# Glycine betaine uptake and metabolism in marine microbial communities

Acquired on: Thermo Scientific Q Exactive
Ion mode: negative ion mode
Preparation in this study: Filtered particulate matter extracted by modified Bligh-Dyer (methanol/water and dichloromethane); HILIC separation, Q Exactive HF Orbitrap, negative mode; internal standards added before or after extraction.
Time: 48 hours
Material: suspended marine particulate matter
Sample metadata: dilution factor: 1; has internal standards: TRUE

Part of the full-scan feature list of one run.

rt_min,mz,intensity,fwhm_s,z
0.05,228.070,6.2e5,3,1
0.05,244.065,3.4e5,4,-
0.05,208.044,1.9e5,4,-
0.05,225.046,1.7e5,4,-
0.05,224.038,1.5e5,4,-
0.05,242.049,1.1e5,4,-
0.05,198.022,1.0e5,4,-
0.05,148.112,8.8e4,4,-
0.05,211.283,8.1e4,4,-
0.05,197.015,5.4e4,5,-
0.05,172.007,3.6e4,5,-
0.05,752.739,2.2e4,5,-
0.06,135.035,3.8e4,4,-
0.08,96.008,8.9e5,6,-
0.08,72.992,8.0e5,6,-
0.08,140.046,6.2e5,6,-
0.08,94.029,5.9e5,3,-
0.08,96.969,5.7e5,6,-
0.08,114.019,5.5e5,9,-
0.08,74.023,5.4e5,6,-
0.08,115.003,4.9e5,12,-
0.08,100.003,3.9e5,9,-
0.08,154.061,3.4e5,6,-
0.08,165.041,2.4e5,6,-
0.08,136.014,1.9e5,5,-
0.08,101.023,9.0e4,5,-
0.08,135.043,7.2e4,4,-
0.11,87.008,4.8e5,5,-
0.11,93.019,3.7e5,4,-
0.11,87.019,3.5e5,5,-
0.11,112.998,3.5e5,30,-
0.13,60.869,4.3e5,5,-
0.15,89.013,8.9e5,5,-
0.15,198.078,8.6e5,4,-
0.15,146.071,7.9e5,6,-
0.15,111.055,7.8e5,6,-
0.15,225.089,7.1e5,5,-
0.15,96.056,6.7e5,7,-
0.15,134.071,6.6e5,5,-
0.15,210.078,6.1e5,5,-
0.15,184.062,6.1e5,5,-
0.15,185.083,5.7e5,5,-
0.15,161.082,5.5e5,5,-
0.15,142.040,5.2e5,5,-
0.15,174.078,5.1e5,7,-
0.15,196.062,5.0e5,5,-
0.15,156.056,4.8e5,5,-
0.15,162.078,4.6e5,6,-
0.15,213.089,4.6e5,7,-
0.15,135.067,4.6e5,6,-
0.15,211.073,4.3e5,5,-
0.15,183.067,4.3e5,9,-
0.15,119.060,4.3e5,9,-
0.15,107.037,4.3e5,5,-
0.15,200.094,4.1e5,8,-
0.15,143.035,4.1e5,5,-
0.15,117.045,3.9e5,3,-
0.15,115.029,3.8e5,5,-
0.15,133.059,3.6e5,7,-
0.15,199.073,3.5e5,5,-
0.15,191.093,3.3e5,5,-
0.15,169.051,3.2e5,8,-
0.15,158.071,3.1e5,5,-
0.15,239.105,3.1e5,7,-
0.15,123.067,3.0e5,7,-
0.15,243.100,3.0e5,7,-
0.15,148.062,2.9e5,5,-
0.15,188.093,2.8e5,11,-
0.15,122.071,2.8e5,6,-
0.15,146.046,2.5e5,3,-
0.15,224.094,2.4e5,5,-
0.15,164.082,2.1e5,9,-
0.15,336.327,1.8e5,5,-
0.15,195.067,1.6e5,7,-
0.15,227.105,1.5e5,7,-
0.16,214.080,2.6e5,14,-
0.16,99.008,1.7e5,8,-
0.18,194.905,6.0e5,45,-
0.18,157.011,1.1e5,4,-
0.20,118.917,1.5e5,6,-
0.20,164.034,1.4e5,12,-
0.21,117.018,5.5e5,20,-
0.21,138.909,2.1e5,46,-
0.23,87.044,5.5e5,41,-
0.23,256.846,1.2e5,8,-
0.24,215.074,3.2e5,28,-
0.24,146.024,1.2e5,15,-
0.26,90.009,8.7e5,5,-
0.26,93.008,6.4e5,7,-
0.26,228.000,2.3e5,12,-
0.26,325.184,1.2e5,15,-
0.26,281.248,9.1e4,7,-
0.28,80.010,1.6e5,32,-
0.28,128.034,1.6e5,24,-
0.28,195.905,1.2e5,24,-
0.28,115.039,1.1e5,14,-
0.29,73.028,5.5e5,43,-
0.29,63.999,1.8e5,21,-
0.29,227.201,1.4e5,17,-
0.29,135.894,9.3e4,7,-
